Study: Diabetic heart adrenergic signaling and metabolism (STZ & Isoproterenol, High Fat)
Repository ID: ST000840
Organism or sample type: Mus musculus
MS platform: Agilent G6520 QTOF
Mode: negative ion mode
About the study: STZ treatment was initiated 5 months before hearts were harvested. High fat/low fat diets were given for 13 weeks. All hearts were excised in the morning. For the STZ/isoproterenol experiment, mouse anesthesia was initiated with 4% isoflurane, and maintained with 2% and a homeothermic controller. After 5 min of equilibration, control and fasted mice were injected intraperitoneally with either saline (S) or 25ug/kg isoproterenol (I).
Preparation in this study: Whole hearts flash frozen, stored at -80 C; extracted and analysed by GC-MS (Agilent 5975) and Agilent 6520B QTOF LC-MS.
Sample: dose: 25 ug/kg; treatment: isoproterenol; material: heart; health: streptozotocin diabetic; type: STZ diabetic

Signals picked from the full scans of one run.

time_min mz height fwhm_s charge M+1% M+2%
33.16 275.096 8.0e2 50 - - -
33.18 1121.979 8.3e2 12 - - -
33.19 442.116 1.2e3 8 - - -
33.21 781.491 8.2e2 8 - - -
33.23 750.504 3.0e3 211 - - -
33.24 282.240 1.1e3 60 - - -
33.26 824.539 9.7e2 11 - - -
33.29 682.566 1.0e3 65 - - -
33.33 670.562 8.6e2 59 - - -
33.38 289.045 9.1e2 8 - - -
33.38 809.541 8.0e2 19 - - -
33.39 771.540 1.1e3 32 - - -
33.41 247.035 1.1e3 21 - - -
33.43 465.118 8.5e2 5 - - -
33.44 766.507 1.2e3 46 1 37 -
33.44 208.062 1.0e3 173 - - -
33.44 880.541 8.0e2 17 - - -
33.46 824.530 1.0e3 7 - - -
33.48 198.945 9.8e2 18 - - -
33.49 407.142 8.4e2 45 - - -
33.53 824.541 1.3e3 10 - - -
33.54 880.535 8.8e2 9 - - -
33.54 289.047 8.5e2 11 - - -
33.56 600.209 1.0e3 9 - - -
33.58 727.508 1.7e3 100 - - -
33.58 771.546 1.3e3 63 - - -
33.59 785.560 2.3e3 91 - - -
33.63 777.511 9.7e2 9 - - -
33.63 257.911 8.9e2 18 - - -
33.66 823.538 3.1e3 90 1 42 -
33.66 630.522 1.4e3 129 - - -
33.66 755.511 8.3e2 31 - - -
33.66 880.547 8.1e2 11 - - -
33.69 758.485 1.7e3 53 - - -
33.69 247.032 1.1e3 16 - - -
33.69 867.538 8.0e2 49 - - -
33.71 817.552 1.8e3 88 - - -
33.71 285.088 1.2e3 114 - - -
33.73 786.539 8.6e2 39 - - -
33.74 676.500 2.6e3 90 - - -
33.76 866.540 1.4e3 124 - - -
33.76 759.486 8.6e2 69 - - -
33.79 784.558 4.4e3 77 - - -
33.79 776.517 1.5e3 11 - - -
33.81 275.092 8.4e2 9 - - -
33.82 842.525 1.4e3 97 - - -
33.82 465.114 9.7e2 23 - - -
33.82 232.992 9.4e2 34 - - -
33.84 754.514 1.6e3 80 - - -
33.86 247.035 1.1e3 21 - - -
33.89 770.543 2.3e3 85 - - -
33.89 880.532 8.3e2 17 - - -
33.92 289.047 9.2e2 27 - - -
33.94 677.506 1.0e3 50 - - -
33.94 233.031 9.8e2 49 - - -
33.97 721.456 2.2e3 78 - - -
33.99 776.526 1.3e3 33 - - -
33.99 786.551 9.8e2 22 - - -
34.01 816.548 3.6e3 82 - - -
34.01 849.569 1.3e3 62 - - -
34.06 654.456 1.8e3 45 - - -
34.06 684.571 9.6e2 8 - - -
34.09 991.920 8.9e2 70 - - -
34.12 754.522 1.3e3 10 - - -
34.12 824.538 1.0e3 33 - - -
34.16 700.493 1.6e3 21 - - -
34.17 780.531 8.6e2 15 - - -
34.19 275.097 8.6e2 26 - - -
34.21 59.011 1.8e3 140 - - -
34.21 465.109 1.1e3 25 1 35 -
34.21 422.214 8.4e2 65 - - -
34.26 655.532 1.0e3 4 - - -
34.26 758.488 9.9e2 17 - - -
34.29 670.569 1.2e3 7 1 56 39
34.31 657.552 1.0e3 81 - - -
34.31 232.914 9.2e2 29 - - -
34.32 849.576 8.2e2 11 - - -
34.34 654.459 2.3e3 16 - - -
34.36 654.532 2.4e3 16 - - -
34.36 840.538 9.0e2 43 - - -
34.39 753.507 9.3e2 32 - - -
34.40 657.543 9.3e2 6 - - -
34.42 786.539 8.4e2 9 - - -
34.44 443.115 1.7e3 61 - - -
34.44 282.244 8.2e2 10 - - -
34.45 873.597 8.9e2 18 - - -
34.47 198.945 9.4e2 26 - - -
34.47 681.552 9.0e2 25 - - -
34.47 793.522 8.5e2 14 - - -
34.49 465.114 1.0e3 12 - - -
34.50 637.186 1.1e3 93 - - -
34.52 655.530 1.4e3 10 - - -
34.52 728.520 8.9e2 12 - - -
34.54 762.504 1.4e3 65 1 34 -
34.59 753.507 8.2e2 22 - - -
34.60 247.035 1.4e3 37 - - -
34.60 873.581 1.2e3 15 - - -
34.62 848.551 1.7e3 8 - - -
34.64 828.959 8.9e2 7 - - -
34.65 871.577 1.4e3 16 - - -
34.69 677.479 9.4e2 11 - - -
34.69 672.562 8.2e2 16 - - -
34.70 684.577 1.4e3 65 - - -
34.70 232.912 9.3e2 11 - - -
34.70 683.563 8.6e2 48 - - -
34.72 700.511 1.1e3 28 - - -
34.74 136.885 8.8e2 38 - - -
34.77 654.515 2.9e3 13 - - -
34.77 873.595 1.2e3 7 - - -
34.79 834.553 8.7e2 20 - - -
34.80 657.551 1.3e3 23 - - -
34.80 316.869 8.0e2 14 - - -
34.89 465.116 9.9e2 19 - - -
34.90 701.490 1.2e3 19 - - -
